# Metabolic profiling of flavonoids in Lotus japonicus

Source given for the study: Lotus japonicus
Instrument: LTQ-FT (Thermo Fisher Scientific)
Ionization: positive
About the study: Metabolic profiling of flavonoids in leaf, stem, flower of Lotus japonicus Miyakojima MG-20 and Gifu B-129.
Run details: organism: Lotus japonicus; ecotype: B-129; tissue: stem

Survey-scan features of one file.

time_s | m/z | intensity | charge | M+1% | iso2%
342 | 450.7388 | 2.1e4 | - | - | -
342 | 860.5160 | 2.0e4 | - | - | -
342 | 292.8453 | 1.8e4 | - | - | -
342 | 870.5450 | 1.7e4 | - | - | -
342 | 778.5522 | 1.7e4 | - | - | -
342 | 376.8066 | 1.4e4 | - | - | -
342 | 858.5188 | 1.3e4 | - | - | -
342 | 536.6981 | 1.2e4 | - | - | -
342 | 862.5138 | 1.2e4 | - | - | -
342 | 944.4773 | 1.1e4 | - | - | -
342 | 942.4795 | 1.1e4 | - | - | -
342 | 620.6594 | 1.1e4 | - | - | -
342 | 796.6120 | 1.0e4 | - | - | -
342 | 704.6202 | 1.0e4 | - | - | -
342 | 932.4509 | 9.2e3 | - | - | -
343 | 626.6924 | 2.9e4 | - | - | -
343 | 544.7293 | 2.8e4 | - | - | -
343 | 460.7680 | 2.6e4 | - | - | -
343 | 710.6538 | 2.1e4 | - | - | -
343 | 794.6151 | 1.7e4 | - | - | -
343 | 712.6519 | 1.6e4 | - | - | -
343 | 628.6907 | 1.4e4 | - | - | -
343 | 868.5475 | 1.3e4 | - | - | -
343 | 872.5425 | 1.1e4 | - | - | -
343 | 610.7187 | 9.4e3 | - | - | -
344 | 376.8952 | 2.8e4 | - | - | -
345 | 421.0399 | 2.7e4 | - | - | -
345 | 462.9430 | 2.1e4 | - | - | -
345 | 292.9338 | 1.5e4 | - | - | -
345 | 213.0748 | 9.6e3 | - | - | -
346 | 383.0842 | 3.3e4 | - | - | -
346 | 378.9769 | 1.7e4 | - | - | -
346 | 452.9143 | 1.6e4 | - | - | -
346 | 548.9805 | 8.6e3 | - | - | -
347 | 622.9236 | 2.6e4 | - | - | -
347 | 587.9310 | 9.8e3 | - | - | -
348 | 358.1849 | 1.7e4 | - | - | -
348 | 392.0385 | 1.4e4 | - | - | -
355 | 258.1099 | 1.6e4 | 1 | 8 | -
355 | 813.2980 | 1.5e4 | 1 | 32 | -
